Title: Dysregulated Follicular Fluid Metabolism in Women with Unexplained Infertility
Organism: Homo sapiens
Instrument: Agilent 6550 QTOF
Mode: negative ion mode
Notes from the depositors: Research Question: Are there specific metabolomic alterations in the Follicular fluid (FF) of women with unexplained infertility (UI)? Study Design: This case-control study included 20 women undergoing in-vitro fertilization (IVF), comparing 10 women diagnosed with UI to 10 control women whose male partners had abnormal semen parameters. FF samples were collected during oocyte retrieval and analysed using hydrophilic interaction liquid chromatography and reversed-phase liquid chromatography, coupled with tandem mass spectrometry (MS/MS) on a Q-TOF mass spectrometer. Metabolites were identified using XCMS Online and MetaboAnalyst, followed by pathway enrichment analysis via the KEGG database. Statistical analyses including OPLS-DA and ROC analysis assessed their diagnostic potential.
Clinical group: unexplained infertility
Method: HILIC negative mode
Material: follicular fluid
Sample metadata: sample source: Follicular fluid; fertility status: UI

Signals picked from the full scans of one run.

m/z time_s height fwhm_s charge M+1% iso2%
499.057 592 7.6e2 231 - - -
325.013 598 4.6e3 76 - - -
161.838 598 4.5e3 184 - - -
371.095 598 4.4e3 43 - - -
217.029 598 4.1e3 81 - - -
393.271 598 4.0e3 66 1 26 38
204.083 598 3.9e3 52 - - -
159.841 598 3.7e3 80 - - -
296.075 598 3.6e3 95 1 30 -
317.084 598 3.5e3 79 - - -
379.081 598 3.4e3 76 - - -
346.085 598 2.5e3 148 - - -
449.067 598 2.4e3 96 - - -
479.077 598 2.4e3 103 1 37 -
172.022 598 2.3e3 38 - - -
331.102 598 2.3e3 79 - - -
293.173 598 2.3e3 188 - - -
327.012 598 2.2e3 72 - - -
262.085 598 2.0e3 27 - - -
297.023 598 1.8e3 95 - - -
365.241 598 1.8e3 57 - - -
282.036 598 1.8e3 253 - - -
135.979 598 1.6e3 57 - - -
198.950 598 1.5e3 73 - - -
515.055 598 1.4e3 122 - - -
330.913 598 1.4e3 64 - - -
400.121 598 1.4e3 59 - - -
220.059 598 1.3e3 93 - - -
431.112 598 1.3e3 89 - - -
412.108 598 1.3e3 71 - - -
210.927 598 1.3e3 77 - - -
442.193 598 1.3e3 183 - - -
245.038 598 1.2e3 148 - - -
245.105 598 1.2e3 51 - - -
275.104 598 1.2e3 37 - - -
453.091 598 1.2e3 22 - - -
316.058 598 1.1e3 79 - - -
425.082 598 1.1e3 73 - - -
259.916 598 1.1e3 58 - - -
403.122 598 1.1e3 43 - - -
436.076 598 1.1e3 133 - - -
362.132 598 1.0e3 142 - - -
172.954 598 1.0e3 28 - - -
290.082 598 1.0e3 91 - - -
525.062 598 1.0e3 57 - - -
123.042 598 9.9e2 98 - - -
370.111 598 9.3e2 75 - - -
148.860 598 9.2e2 28 - - -
356.989 598 9.0e2 56 - - -
526.154 598 8.6e2 32 - - -
423.120 603 4.6e3 37 1 24 -
416.119 603 4.3e3 235 1 36 47
493.126 603 4.2e3 28 - - -
289.064 603 3.2e3 163 - - -
128.889 603 3.1e3 43 - - -
571.104 603 2.9e3 42 - - -
359.093 603 2.7e3 91 - - -
210.969 603 2.6e3 84 - - -
187.068 603 2.1e3 34 - - -
311.163 603 2.0e3 285 - - -
273.055 603 2.0e3 146 - - -
134.972 603 1.9e3 61 - - -
315.071 603 1.9e3 28 - - -
421.091 603 1.9e3 48 - - -
144.866 603 1.8e3 61 - - -
390.118 603 1.8e3 32 - - -
391.093 603 1.6e3 91 - - -
616.055 603 1.5e3 266 1 54 -
254.040 603 1.5e3 139 - - -
489.150 603 1.3e3 32 - - -
119.015 603 1.3e3 188 - - -
537.154 603 1.2e3 32 - - -
450.065 603 1.1e3 141 - - -
655.148 603 1.1e3 41 - - -
609.137 603 1.0e3 128 - - -
299.025 603 1.0e3 48 - - -
773.143 603 1.0e3 152 - - -
365.102 603 9.9e2 64 - - -
842.127 603 9.6e2 247 - - -
414.139 603 9.6e2 58 - - -
108.042 603 8.7e2 260 - - -
332.064 603 8.1e2 56 - - -
817.132 603 8.0e2 127 - - -
841.134 603 6.7e2 132 - - -
260.072 609 4.9e3 28 - - -
261.056 609 4.4e3 48 - - -
240.082 609 4.3e3 26 - - -
464.560 609 3.9e3 188 2 43 -
168.027 609 3.4e3 100 - - -
134.043 609 3.3e3 94 - - -
147.027 609 3.0e3 66 - - -
418.070 609 2.7e3 318 - - -
388.124 609 2.1e3 235 - - -
275.072 609 2.0e3 32 - - -
146.863 609 1.9e3 76 - - -
223.059 609 1.7e3 118 - - -
251.032 609 1.5e3 79 - - -
414.106 609 1.2e3 71 - - -
135.040 609 1.0e3 68 - - -
124.037 609 9.2e2 58 - - -
